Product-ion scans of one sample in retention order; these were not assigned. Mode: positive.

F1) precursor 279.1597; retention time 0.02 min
137.1163 (2), 149.0233 (100), 149.0882 (2), 156.9474 (3), 190.0999 (2), 211.9156 (2), 220.9716 (4), 229.9218 (8), 239.9209 (7), 243.1555 (2), 249.9040 (3), 260.8509 (4)

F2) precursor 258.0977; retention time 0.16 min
129.1171 (15), 161.0066 (7), 175.0220 (34), 198.9549 (21), 200.2497 (37), 213.1544 (10), 214.1493 (16), 215.0938 (29), 216.9300 (26), 220.1483 (10), 234.9961 (15), 240.2725 (62), 241.1700 (100), 243.1282 (22)

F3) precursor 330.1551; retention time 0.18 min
145.0688 (56), 184.0353 (30), 186.0854 (100), 186.9069 (32), 207.9992 (26), 210.9890 (99), 245.0406 (58), 247.2514 (23), 288.8875 (21), 294.9268 (29), 302.8282 (22), 311.2592 (37), 312.2625 (72), 313.1794 (51)

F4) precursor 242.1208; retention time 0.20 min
102.1129 (13), 127.0296 (11), 136.1277 (18), 154.1571 (23), 156.0571 (21), 157.0111 (56), 181.0161 (21), 182.1103 (28), 185.0793 (24), 196.1985 (100), 199.1118 (27), 200.2209 (29), 224.1790 (46), 225.1503 (100)

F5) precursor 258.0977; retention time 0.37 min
136.1697 (7), 151.1908 (10), 168.1005 (10), 172.9763 (11), 187.0476 (9), 199.0355 (9), 214.1200 (17), 217.1375 (11), 226.1001 (11), 228.0361 (6), 231.9567 (8), 239.1278 (8), 240.1917 (71), 241.1948 (100)

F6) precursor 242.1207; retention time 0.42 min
66.9288 (11), 81.0019 (29), 156.8821 (49), 168.9753 (15), 182.1255 (64), 184.2013 (20), 196.2451 (54), 199.1984 (16), 199.9683 (17), 200.8867 (24), 210.0154 (16), 223.2249 (26), 224.1920 (100), 225.1675 (78)

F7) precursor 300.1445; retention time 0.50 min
157.0570 (27), 168.1670 (12), 180.9956 (9), 185.1695 (12), 207.1166 (9), 240.1255 (25), 241.1341 (12), 242.0589 (24), 254.2465 (11), 255.1898 (20), 256.0716 (21), 264.1388 (9), 282.1981 (51), 283.1237 (100)

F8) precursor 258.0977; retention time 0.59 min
106.0128 (15), 141.0980 (23), 168.1718 (14), 186.1342 (22), 198.1838 (100), 198.9847 (17), 214.9654 (30), 217.0345 (58), 221.0938 (32), 222.1184 (13), 235.0332 (20), 239.1815 (40), 240.1713 (92), 241.1160 (29)

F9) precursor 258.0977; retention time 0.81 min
89.0778 (10), 102.1145 (8), 149.1132 (9), 152.1622 (19), 173.1432 (49), 175.7914 (11), 188.0699 (35), 200.0949 (20), 201.0247 (28), 213.2643 (28), 226.1743 (16), 229.2569 (14), 240.1449 (33), 241.1082 (100)

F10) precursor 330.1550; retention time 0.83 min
165.0825 (17), 186.1311 (40), 188.0765 (18), 211.0362 (81), 244.9134 (100), 258.2053 (25), 269.3294 (26), 270.9203 (23), 272.9212 (30), 289.0627 (21), 294.1536 (16), 311.1892 (18), 312.0825 (93), 312.9674 (96)

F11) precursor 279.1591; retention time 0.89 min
95.0865 (2), 149.0233 (100), 164.9214 (2), 179.0357 (2), 180.8966 (2), 218.9366 (2), 220.8854 (2), 220.9704 (5), 229.9243 (5), 239.9196 (3), 244.0494 (2), 249.1700 (2), 260.8501 (2), 260.8610 (2)

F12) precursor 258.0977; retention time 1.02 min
84.9055 (14), 124.1637 (15), 131.0490 (10), 154.8547 (15), 176.0902 (18), 183.1348 (37), 185.0697 (22), 197.9599 (36), 201.9836 (38), 216.0348 (18), 217.0069 (44), 230.2662 (10), 240.2490 (100), 241.0104 (63)

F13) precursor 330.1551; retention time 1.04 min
164.9903 (17), 186.1012 (58), 207.0514 (22), 210.9905 (44), 213.1634 (22), 239.1649 (15), 244.7979 (33), 247.9901 (26), 269.9587 (20), 270.8314 (49), 285.1238 (15), 285.8920 (27), 312.2008 (61), 313.1324 (100)

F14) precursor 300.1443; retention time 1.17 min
127.1656 (12), 129.1347 (12), 169.1694 (12), 214.9918 (33), 219.7518 (15), 226.1888 (9), 241.0521 (19), 255.7175 (19), 258.2487 (14), 261.9391 (10), 269.2643 (12), 272.3121 (11), 282.2275 (26), 283.1454 (100)

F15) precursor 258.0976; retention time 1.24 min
117.1501 (22), 142.1507 (24), 148.0838 (30), 158.1766 (36), 173.0832 (22), 186.0393 (44), 186.9964 (33), 198.1116 (34), 205.1543 (23), 214.0150 (57), 215.1123 (25), 240.1140 (94), 241.1631 (100), 241.9687 (28)

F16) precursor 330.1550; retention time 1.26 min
186.0791 (17), 207.1513 (3), 210.9907 (12), 244.9879 (12), 247.9830 (5), 248.9006 (4), 258.1501 (10), 271.7415 (7), 279.1961 (3), 295.1977 (4), 311.2305 (3), 312.1980 (20), 313.2329 (19), 330.1508 (100)

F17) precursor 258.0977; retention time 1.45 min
106.0998 (20), 130.0519 (41), 135.1056 (21), 168.1044 (18), 173.0335 (70), 186.1501 (34), 194.1060 (35), 198.0700 (21), 199.1046 (18), 201.1397 (31), 213.1471 (31), 217.0953 (30), 240.0467 (94), 241.1542 (100)

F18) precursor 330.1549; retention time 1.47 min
164.9747 (46), 186.0628 (90), 210.9980 (98), 244.9736 (64), 248.1029 (18), 269.1618 (22), 270.9543 (20), 272.2124 (60), 284.2223 (28), 288.9207 (17), 303.9296 (23), 312.0033 (100), 313.0923 (83), 328.1070 (18)

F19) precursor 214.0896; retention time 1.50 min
109.0926 (8), 128.0819 (11), 131.0713 (28), 142.0855 (11), 152.1333 (10), 158.0031 (44), 172.1630 (12), 196.1725 (100), 197.1779 (53)

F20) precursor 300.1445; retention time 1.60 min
105.9306 (15), 168.0181 (7), 182.0644 (33), 200.1704 (21), 211.1446 (19), 212.0966 (17), 214.8743 (5), 240.8758 (26), 242.1269 (6), 255.9272 (14), 257.1239 (12), 272.3253 (15), 282.1003 (51), 283.0242 (100)

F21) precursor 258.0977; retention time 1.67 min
123.1591 (26), 158.1028 (41), 161.1085 (32), 166.1176 (41), 171.0808 (32), 172.9582 (28), 173.9966 (19), 184.2169 (26), 187.1526 (34), 214.0881 (33), 215.9071 (49), 216.9674 (70), 240.2403 (100), 241.1926 (77)

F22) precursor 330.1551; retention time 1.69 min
128.9337 (39), 186.0804 (76), 207.1830 (20), 211.0688 (70), 244.8676 (89), 248.1110 (23), 254.9854 (24), 269.1539 (16), 270.9746 (25), 272.1096 (37), 284.1924 (24), 288.9626 (24), 312.2091 (63), 313.0810 (100)

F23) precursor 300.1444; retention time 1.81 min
181.0905 (24), 212.2529 (16), 238.1813 (13), 240.1156 (30), 240.8152 (24), 242.7669 (15), 259.1113 (12), 264.3041 (17), 264.9875 (13), 272.1362 (16), 272.8868 (19), 281.2780 (17), 283.2488 (100), 284.1771 (14)

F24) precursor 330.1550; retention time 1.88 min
185.9897 (100), 187.1453 (22), 207.2205 (23), 210.9998 (63), 244.9939 (47), 256.2447 (19), 267.0562 (19), 270.0029 (55), 270.9786 (27), 272.7521 (28), 284.7359 (18), 311.3066 (16), 312.1955 (39), 313.0642 (41)

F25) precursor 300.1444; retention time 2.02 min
148.8591 (12), 186.0287 (10), 188.1749 (12), 194.1804 (17), 214.9833 (14), 218.1173 (22), 241.8027 (33), 254.1353 (24), 256.1280 (10), 259.0731 (16), 264.2416 (19), 272.1968 (12), 282.1069 (100), 283.1059 (68)

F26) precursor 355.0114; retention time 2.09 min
179.2230 (7), 239.0510 (9), 247.1042 (10), 255.2204 (7), 256.9763 (18), 267.1425 (16), 281.2955 (18), 293.0708 (39), 295.0218 (54), 308.9738 (81), 311.1587 (17), 336.3481 (9), 337.0853 (100), 338.1365 (13)

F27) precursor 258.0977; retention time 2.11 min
118.0928 (17), 146.1656 (28), 148.0831 (28), 155.0898 (16), 183.1663 (22), 197.0892 (25), 201.0948 (22), 215.2627 (33), 216.1513 (23), 216.9894 (42), 222.2233 (60), 223.2563 (86), 240.1949 (75), 241.1165 (100)

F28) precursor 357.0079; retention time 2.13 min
247.1447 (17), 265.2268 (19), 283.2310 (18), 294.9990 (35), 296.9709 (50), 298.1771 (16), 310.0484 (12), 311.0619 (100), 312.0040 (13), 314.1266 (10), 338.3764 (18), 339.1796 (64), 340.0551 (9), 347.7935 (34)

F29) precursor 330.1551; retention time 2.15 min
145.1766 (7), 186.1131 (21), 211.1469 (7), 252.0342 (9), 253.0736 (6), 258.2759 (6), 270.9012 (6), 272.1340 (8), 286.9930 (23), 300.9701 (5), 311.2983 (10), 312.2560 (23), 313.1642 (10), 330.1563 (100)

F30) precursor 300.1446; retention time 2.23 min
130.1706 (9), 180.9926 (9), 218.9734 (10), 221.1787 (12), 236.9279 (11), 240.0508 (18), 254.1439 (10), 255.3168 (14), 256.1758 (17), 264.1474 (12), 281.1159 (18), 282.3015 (68), 283.2094 (100), 291.2561 (14)

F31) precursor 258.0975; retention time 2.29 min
104.1111 (100), 112.1336 (6), 138.1099 (3), 159.0699 (3), 186.1237 (9), 213.1682 (4), 214.0453 (2), 223.2401 (3), 224.1797 (3), 225.1949 (3), 226.1863 (5), 240.1923 (18), 241.2368 (12), 242.2096 (3)

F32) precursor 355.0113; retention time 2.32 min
175.1080 (11), 199.1531 (6), 223.1209 (7), 228.0898 (7), 235.0879 (8), 281.2046 (8), 294.7109 (16), 297.1018 (23), 309.0789 (17), 311.3119 (8), 323.1472 (100), 336.2487 (17), 337.1393 (46), 347.2188 (34)

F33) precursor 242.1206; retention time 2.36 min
109.1077 (2), 166.0849 (30), 182.0911 (26), 184.2192 (3), 196.2349 (11), 197.8932 (7), 199.1443 (5), 200.1962 (8), 207.1475 (2), 208.1715 (5), 210.1057 (9), 214.1335 (5), 224.1947 (38), 225.1727 (100)

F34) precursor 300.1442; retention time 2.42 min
168.1070 (2), 199.1458 (4), 240.1393 (5), 241.2577 (5), 242.1455 (1), 251.2815 (1), 252.7435 (1), 254.2829 (1), 255.1917 (2), 256.2573 (2), 264.1994 (1), 281.2065 (2), 282.1578 (18), 283.1433 (100)

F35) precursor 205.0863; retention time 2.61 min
105.0795 (2), 119.0074 (6), 121.1553 (5), 122.0858 (4), 129.0490 (4), 135.1582 (7), 145.1155 (13), 149.0658 (100), 164.0614 (8), 169.0816 (3), 170.0876 (2), 173.1463 (4), 187.0206 (34), 188.2392 (18)

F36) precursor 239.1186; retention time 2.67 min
91.1253 (2), 127.1278 (2), 133.0598 (100), 135.1439 (2), 143.0630 (2), 151.0965 (8), 177.1306 (27), 193.0523 (2), 194.0384 (17), 195.1712 (16), 203.2462 (6), 207.1987 (7), 221.1397 (33), 239.1164 (17)

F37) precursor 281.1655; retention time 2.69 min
104.9469 (46), 165.0927 (9), 184.1831 (7), 193.0694 (8), 206.1787 (11), 207.1438 (16), 221.1139 (17), 223.0655 (15), 235.2414 (12), 239.0206 (50), 245.1957 (39), 246.2239 (8), 263.1579 (100), 264.2207 (35)

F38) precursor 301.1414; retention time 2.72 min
139.1443 (2), 219.1064 (2), 229.1252 (2), 240.2314 (9), 241.1163 (31), 242.1892 (5), 245.1444 (7), 255.1304 (6), 257.2169 (5), 269.0913 (5), 272.2426 (2), 282.2592 (16), 283.1639 (100), 284.2469 (22)

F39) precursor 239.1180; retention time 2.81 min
109.1038 (8), 133.0104 (10), 137.1758 (7), 161.0716 (6), 165.2146 (40), 194.2130 (100), 195.1265 (85), 197.2041 (7), 221.2625 (25)

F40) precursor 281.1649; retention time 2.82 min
239.1183 (1), 281.1647 (100)

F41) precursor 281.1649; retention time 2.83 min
105.0574 (10), 123.0683 (8), 150.1316 (7), 151.0623 (12), 205.1767 (7), 206.0905 (24), 207.1731 (45), 221.1128 (9), 225.2620 (7), 236.1653 (7), 245.2431 (55), 252.2412 (7), 263.2334 (100), 264.1902 (42)

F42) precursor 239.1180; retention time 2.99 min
80.9270 (12), 89.0836 (19), 133.1043 (45), 157.0532 (24), 163.1353 (9), 177.2306 (23), 179.2097 (21), 181.2205 (22), 197.1821 (16), 203.1317 (14), 210.0398 (10), 221.2277 (100), 222.2046 (32), 229.9231 (12)

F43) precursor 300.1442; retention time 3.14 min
199.1619 (7), 214.9542 (7), 240.1183 (7), 241.0856 (71), 242.1211 (9), 254.1935 (26), 255.1949 (8), 256.1071 (6), 256.9002 (9), 263.8695 (8), 264.9478 (6), 281.3067 (21), 282.2831 (56), 283.1694 (100)

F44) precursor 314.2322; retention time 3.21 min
81.0290 (3), 85.1167 (29), 141.8799 (3), 144.1602 (4), 153.1352 (13), 238.8636 (3), 241.2958 (9), 254.1491 (4), 255.1835 (100), 257.2253 (10), 258.2052 (4), 295.2993 (6), 296.2013 (31), 297.1827 (18)

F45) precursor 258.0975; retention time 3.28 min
118.1007 (12), 146.8979 (8), 161.1798 (20), 163.0987 (11), 172.1716 (26), 180.9377 (10), 185.2073 (22), 201.0558 (11), 203.0092 (11), 204.2277 (19), 215.1631 (35), 239.2389 (50), 240.1762 (100), 241.1884 (53)

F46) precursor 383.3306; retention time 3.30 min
239.2767 (9), 247.2820 (17), 253.1698 (11), 271.1395 (9), 285.0041 (15), 309.2761 (8), 322.9414 (38), 324.1185 (8), 325.2212 (36), 339.1739 (8), 340.0464 (8), 355.1988 (9), 365.1746 (100), 366.2307 (38)

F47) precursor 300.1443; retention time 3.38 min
111.0904 (11), 113.1240 (6), 167.0872 (12), 168.0264 (9), 220.9496 (10), 240.0725 (41), 240.7929 (25), 242.0518 (21), 258.8656 (21), 264.2302 (8), 281.1662 (11), 283.1916 (100), 284.0710 (14), 285.1161 (8)

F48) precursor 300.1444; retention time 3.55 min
228.1960 (3), 240.2310 (8), 240.9211 (4), 242.0288 (7), 244.1813 (4), 255.1365 (4), 256.0403 (4), 264.1259 (4), 265.0080 (7), 268.3157 (4), 281.2964 (8), 282.2717 (20), 283.2533 (18), 300.1455 (100)

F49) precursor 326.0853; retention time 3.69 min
83.0825 (12), 183.0592 (12), 198.1592 (8), 240.7284 (20), 253.1218 (16), 267.2519 (21), 268.1575 (7), 280.3024 (18), 281.2518 (9), 282.2772 (12), 284.7985 (25), 290.1816 (22), 308.2379 (100), 309.1809 (33)

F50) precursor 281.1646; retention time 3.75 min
125.1516 (6), 137.1381 (7), 149.0482 (15), 150.1184 (13), 151.1406 (15), 205.2198 (9), 206.2278 (22), 207.0770 (56), 221.0961 (7), 222.9715 (7), 239.0330 (6), 245.2832 (40), 246.3102 (18), 263.3147 (100)

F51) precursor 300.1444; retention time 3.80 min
82.9994 (15), 155.2038 (18), 170.0864 (11), 180.2051 (11), 241.0439 (9), 256.1646 (18), 258.2297 (49), 259.1067 (10), 268.2206 (19), 281.2310 (37), 282.2390 (68), 283.2468 (100), 284.2322 (11), 297.0502 (12)

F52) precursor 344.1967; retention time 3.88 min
258.8917 (10), 262.9630 (19), 264.9963 (6), 271.1934 (9), 272.2549 (23), 283.2120 (16), 284.2874 (40), 285.2058 (18), 286.1057 (20), 306.9445 (6), 309.0365 (8), 326.0777 (40), 327.1674 (100), 328.0311 (7)

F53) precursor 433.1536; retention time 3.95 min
159.0996 (5), 215.0973 (12), 223.0154 (10), 244.9350 (11), 271.1447 (7), 279.1715 (32), 320.9540 (46), 322.9023 (5), 335.0695 (37), 377.0228 (100), 396.2582 (4), 414.3840 (7), 415.2707 (13), 416.2889 (6)

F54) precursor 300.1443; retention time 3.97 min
166.9681 (3), 228.2689 (4), 240.0842 (7), 240.9864 (6), 242.0646 (8), 254.1333 (6), 256.3091 (5), 259.0049 (5), 264.0630 (2), 265.2795 (5), 272.8635 (3), 281.0985 (3), 282.1666 (24), 283.1277 (100)

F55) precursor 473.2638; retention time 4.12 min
341.3551 (16), 344.9108 (12), 353.3346 (13), 357.0679 (38), 388.0416 (15), 412.9397 (33), 414.4575 (18), 415.1215 (45), 429.3480 (13), 437.0047 (46), 454.2095 (15), 455.0351 (100), 456.2181 (26), 473.2702 (35)

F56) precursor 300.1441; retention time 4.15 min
184.1700 (9), 227.2523 (8), 232.1968 (6), 239.2673 (6), 239.9367 (26), 242.2366 (7), 258.2177 (12), 258.9755 (7), 264.1648 (6), 265.0140 (10), 270.0227 (5), 281.2475 (10), 282.3398 (35), 283.1614 (100)

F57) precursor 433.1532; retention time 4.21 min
215.1120 (11), 222.9883 (9), 244.9874 (11), 271.2428 (7), 279.0835 (32), 320.9900 (39), 322.9200 (5), 335.1750 (27), 377.0342 (100), 396.3067 (6), 397.3580 (14), 414.3255 (8), 415.2494 (19), 433.1596 (35)

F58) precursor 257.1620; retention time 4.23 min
115.0928 (4), 141.1872 (6), 146.9700 (4), 159.1420 (10), 189.8556 (5), 191.1809 (7), 196.9590 (25), 199.0692 (14), 211.1906 (11), 213.1878 (12), 215.1715 (34), 225.2290 (9), 239.1351 (100), 240.2904 (20)

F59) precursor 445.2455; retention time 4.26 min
115.9007 (21), 128.9537 (33), 224.8385 (20), 240.8336 (21), 279.8229 (20), 284.8696 (28), 300.1450 (46), 321.2927 (20), 328.1528 (22), 341.0170 (39), 388.7970 (22), 422.8061 (23), 424.0422 (19), 445.2442 (100)

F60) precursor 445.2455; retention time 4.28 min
164.9955 (3), 333.0911 (12), 341.0297 (5), 360.9957 (7), 362.7858 (10), 381.8886 (4), 385.0396 (8), 386.9778 (11), 400.9820 (6), 403.8721 (4), 409.3470 (4), 427.2224 (37), 429.0403 (100), 436.8166 (3)

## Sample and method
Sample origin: Homo sapiens
Preparation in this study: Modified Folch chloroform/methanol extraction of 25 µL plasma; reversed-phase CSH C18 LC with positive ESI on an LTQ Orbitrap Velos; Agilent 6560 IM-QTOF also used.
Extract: modified Folch chloroform/methanol
Method: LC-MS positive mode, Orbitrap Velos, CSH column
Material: plasma
Title: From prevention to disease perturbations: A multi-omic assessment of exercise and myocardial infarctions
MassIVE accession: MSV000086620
